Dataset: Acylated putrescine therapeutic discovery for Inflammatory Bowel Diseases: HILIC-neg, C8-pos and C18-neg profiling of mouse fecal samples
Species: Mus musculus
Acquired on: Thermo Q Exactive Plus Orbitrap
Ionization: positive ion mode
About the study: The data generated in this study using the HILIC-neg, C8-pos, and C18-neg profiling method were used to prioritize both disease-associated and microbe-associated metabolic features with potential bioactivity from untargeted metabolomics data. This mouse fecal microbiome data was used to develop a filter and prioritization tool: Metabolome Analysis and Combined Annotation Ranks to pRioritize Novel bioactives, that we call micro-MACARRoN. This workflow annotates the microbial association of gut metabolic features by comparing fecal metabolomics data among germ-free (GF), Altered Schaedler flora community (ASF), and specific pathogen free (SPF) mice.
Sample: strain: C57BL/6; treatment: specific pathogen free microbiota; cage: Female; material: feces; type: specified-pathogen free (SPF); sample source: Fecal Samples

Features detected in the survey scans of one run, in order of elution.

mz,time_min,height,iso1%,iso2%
631.465,5.80,4.2e5,-,-
885.722,5.80,3.7e5,69,-
469.329,5.80,3.3e5,40,-
381.231,5.80,1.2e6,22,-
975.778,5.80,7.6e5,54,-
430.332,5.80,7.3e5,32,-
367.216,5.80,5.2e5,27,-
403.213,5.80,3.8e5,28,-
421.309,5.81,1.5e6,23,-
406.297,5.81,1.0e6,-,-
363.287,5.81,9.1e5,22,-
374.306,5.81,6.9e5,29,-
436.378,5.81,4.4e5,-,-
339.221,5.81,3.9e5,-,-
711.574,5.81,1.1e6,37,-
719.560,5.81,8.5e5,38,-
685.535,5.81,6.4e5,-,-
665.499,5.81,3.7e5,-,-
485.271,5.81,3.3e5,-,-
782.666,5.82,8.7e5,-,-
513.303,5.82,4.7e5,-,-
764.605,5.82,3.8e5,-,-
779.619,5.82,3.5e5,-,-
672.489,5.82,3.2e5,62,-
679.518,5.82,1.4e6,43,-
449.285,5.82,1.2e6,-,-
358.331,5.82,5.2e5,-,-
983.755,5.82,3.6e5,61,-
597.079,5.82,3.5e5,-,-
775.564,5.82,3.2e5,-,-
764.569,5.82,3.2e5,-,-
765.602,5.82,1.3e6,43,-
460.415,5.82,8.8e5,-,-
612.447,5.82,5.1e5,-,-
461.419,5.82,4.9e5,-,-
510.392,5.82,4.7e5,-,-
595.383,5.82,4.5e5,-,-
961.775,5.82,4.5e5,54,-
508.347,5.82,4.0e5,-,-
626.589,5.82,3.9e5,-,-
686.539,5.82,3.4e5,-,-
642.603,5.83,4.2e5,-,-
763.565,5.84,7.4e5,-,-
447.346,5.84,1.5e6,-,-
399.328,5.84,5.6e5,-,-
311.313,5.85,1.5e6,-,-
385.311,5.85,1.2e6,-,-
468.345,5.85,1.7e6,29,-
708.602,5.85,5.4e5,-,-
558.446,5.86,1.6e6,-,-
1038.830,5.86,1.5e6,40,-
741.092,5.86,9.0e5,-,-
767.550,5.86,4.4e5,-,-
819.570,5.86,4.1e5,-,-
522.400,5.87,7.4e5,-,-
317.306,5.88,4.4e5,-,-
1037.828,5.88,1.9e6,-,-
802.580,5.88,1.3e6,-,-
300.298,5.88,1.2e6,-,-
384.306,5.89,1.1e6,-,-
738.102,5.89,1.0e6,-,-
269.275,5.89,9.4e5,-,-
421.368,5.89,9.0e5,-,-
707.600,5.90,1.0e6,68,-
381.277,5.90,1.6e6,-,-
768.578,5.90,1.1e6,-,-
399.269,5.90,6.9e5,-,-
324.289,5.90,1.9e6,22,-
363.253,5.90,8.1e5,-,-
532.387,5.90,6.5e5,-,-
771.580,5.90,4.2e5,-,-
782.666,5.91,4.6e5,-,-
392.364,5.91,4.2e5,-,-
457.283,5.91,1.1e6,-,-
789.562,5.91,6.2e5,-,-
503.035,5.92,6.0e5,-,-
747.505,5.92,4.2e5,-,-
368.425,5.92,1.1e6,-,-
350.306,5.93,1.0e6,-,-
642.603,5.93,4.0e5,-,-
601.103,5.93,3.8e5,-,-
420.349,5.93,3.3e5,-,-
508.347,5.93,7.1e5,-,-
396.348,5.93,5.2e5,-,-
756.652,5.94,1.5e6,43,-
665.500,5.94,1.1e6,68,-
518.046,5.94,4.1e5,-,-
790.064,5.94,3.6e5,-,-
764.606,5.94,3.4e5,-,-
525.271,5.94,3.4e5,-,-
443.268,5.94,1.8e6,-,-
449.285,5.94,1.4e6,23,-
407.293,5.94,1.1e6,-,-
745.536,5.94,6.8e5,65,-
511.256,5.94,5.6e5,-,-
766.606,5.94,5.5e5,-,-
503.370,5.94,4.5e5,-,-
768.550,5.94,3.6e5,-,-
359.297,5.95,8.2e5,-,-
229.199,5.95,5.0e5,-,-
